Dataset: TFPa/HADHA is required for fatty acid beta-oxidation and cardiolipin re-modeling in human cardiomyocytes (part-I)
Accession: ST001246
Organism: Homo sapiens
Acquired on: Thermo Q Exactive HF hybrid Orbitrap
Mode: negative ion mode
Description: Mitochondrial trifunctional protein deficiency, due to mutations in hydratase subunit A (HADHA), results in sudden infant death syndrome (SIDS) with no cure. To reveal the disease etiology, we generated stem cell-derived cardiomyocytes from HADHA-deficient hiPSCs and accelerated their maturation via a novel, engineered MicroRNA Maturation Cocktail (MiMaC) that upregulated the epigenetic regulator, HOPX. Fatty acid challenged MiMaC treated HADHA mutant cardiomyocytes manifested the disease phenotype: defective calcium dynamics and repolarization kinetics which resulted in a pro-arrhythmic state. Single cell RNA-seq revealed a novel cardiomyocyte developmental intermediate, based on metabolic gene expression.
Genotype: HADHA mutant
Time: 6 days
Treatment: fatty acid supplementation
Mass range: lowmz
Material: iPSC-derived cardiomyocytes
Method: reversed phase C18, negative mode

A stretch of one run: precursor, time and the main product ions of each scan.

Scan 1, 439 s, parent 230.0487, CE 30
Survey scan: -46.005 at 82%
83.4982 / 23, 143.3591 / 30, 175.4704 / 24, 204.0512 / 23, 217.9650 / 100

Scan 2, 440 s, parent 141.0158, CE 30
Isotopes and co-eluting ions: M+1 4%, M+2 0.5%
92.0391 / 64, 141.0192 / 100

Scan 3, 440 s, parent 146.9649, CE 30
72.1706 / 100, 80.5600 / 98

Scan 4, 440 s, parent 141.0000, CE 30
77.6138 / 66, 114.0088 / 100, 130.4469 / 59

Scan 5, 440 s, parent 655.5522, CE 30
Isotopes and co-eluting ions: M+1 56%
136.5123 / 55, 220.6649 / 72, 220.6856 / 100, 244.6900 / 60, 461.6194 / 64

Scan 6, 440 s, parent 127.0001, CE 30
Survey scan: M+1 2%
82.7149 / 79, 84.8525 / 100

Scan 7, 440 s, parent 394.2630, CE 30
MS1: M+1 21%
74.0046 / 26, 76.6501 / 21, 113.4751 / 26, 143.5110 / 23, 188.3013 / 24, 217.5436 / 100, 217.5643 / 25, 247.6086 / 24, 261.2131 / 23

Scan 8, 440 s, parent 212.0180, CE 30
92.0493 / 28, 134.0269 / 6, 136.0426 / 21, 141.0004 / 32, 146.0966 / 47, 148.1122 / 100, 156.0117 / 20

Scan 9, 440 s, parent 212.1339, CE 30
92.0493 / 33, 136.0427 / 20, 141.0004 / 31, 146.0965 / 45, 148.1122 / 100, 156.0114 / 21

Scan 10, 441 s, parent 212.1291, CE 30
92.0493 / 31, 136.0426 / 23, 141.0004 / 32, 146.0965 / 47, 148.1121 / 100, 156.0117 / 21

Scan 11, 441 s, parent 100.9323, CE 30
74.1053 / 1, 78.0716 / 1, 100.9323 / 100

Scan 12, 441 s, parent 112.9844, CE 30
86.0090 / 90, 100.4881 / 100

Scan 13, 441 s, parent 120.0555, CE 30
70.4402 / 6, 93.3789 / 6, 100.2525 / 6, 120.0555 / 100

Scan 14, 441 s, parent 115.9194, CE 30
89.0130 / 36, 94.0910 / 8, 99.9244 / 13, 115.9194 / 100

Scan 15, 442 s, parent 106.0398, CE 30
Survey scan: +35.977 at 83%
75.3822 / 3, 79.0284 / 3, 96.6644 / 2, 103.1197 / 3, 106.0399 / 100

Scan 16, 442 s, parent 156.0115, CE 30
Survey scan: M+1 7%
79.9800 / 2, 92.0493 / 36, 156.0114 / 100

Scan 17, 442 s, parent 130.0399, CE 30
70.2737 / 12, 89.0134 / 24, 130.0397 / 100

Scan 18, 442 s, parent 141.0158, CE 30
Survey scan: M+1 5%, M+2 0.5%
80.9401 / 90, 86.0912 / 92, 100.8534 / 99, 141.0190 / 100

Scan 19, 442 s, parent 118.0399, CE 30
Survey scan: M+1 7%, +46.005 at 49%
91.0289 / 66, 100.9249 / 19, 118.0400 / 100

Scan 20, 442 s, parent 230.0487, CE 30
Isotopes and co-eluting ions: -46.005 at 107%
75.0828 / 100, 115.9766 / 98, 212.0939 / 92

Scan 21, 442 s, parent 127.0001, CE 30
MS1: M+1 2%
75.1143 / 100

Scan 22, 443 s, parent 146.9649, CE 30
86.4318 / 100, 87.6472 / 97, 113.0957 / 86

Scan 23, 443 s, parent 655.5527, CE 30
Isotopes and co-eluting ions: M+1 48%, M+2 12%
89.3807 / 37, 91.3191 / 39, 217.9342 / 100, 352.5577 / 53

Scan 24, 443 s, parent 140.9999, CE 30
73.7919 / 84, 101.2993 / 80, 118.0074 / 100, 126.3828 / 81

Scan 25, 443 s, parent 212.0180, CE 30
92.0493 / 25, 136.0426 / 22, 141.0004 / 28, 146.0965 / 46, 148.1121 / 100, 156.0115 / 23

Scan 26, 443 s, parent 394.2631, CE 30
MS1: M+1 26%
137.8870 / 92, 143.0912 / 93, 255.7123 / 100, 305.0179 / 99

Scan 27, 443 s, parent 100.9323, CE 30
90.8893 / 1, 100.9323 / 100

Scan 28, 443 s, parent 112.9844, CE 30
96.9285 / 100

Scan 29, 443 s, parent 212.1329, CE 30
92.0493 / 30, 134.0268 / 5, 136.0427 / 20, 141.0004 / 26, 146.0964 / 43, 148.1121 / 100, 156.0115 / 21, 212.1364 / 8

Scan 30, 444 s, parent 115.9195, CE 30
89.0132 / 31, 99.9245 / 8, 115.9195 / 100
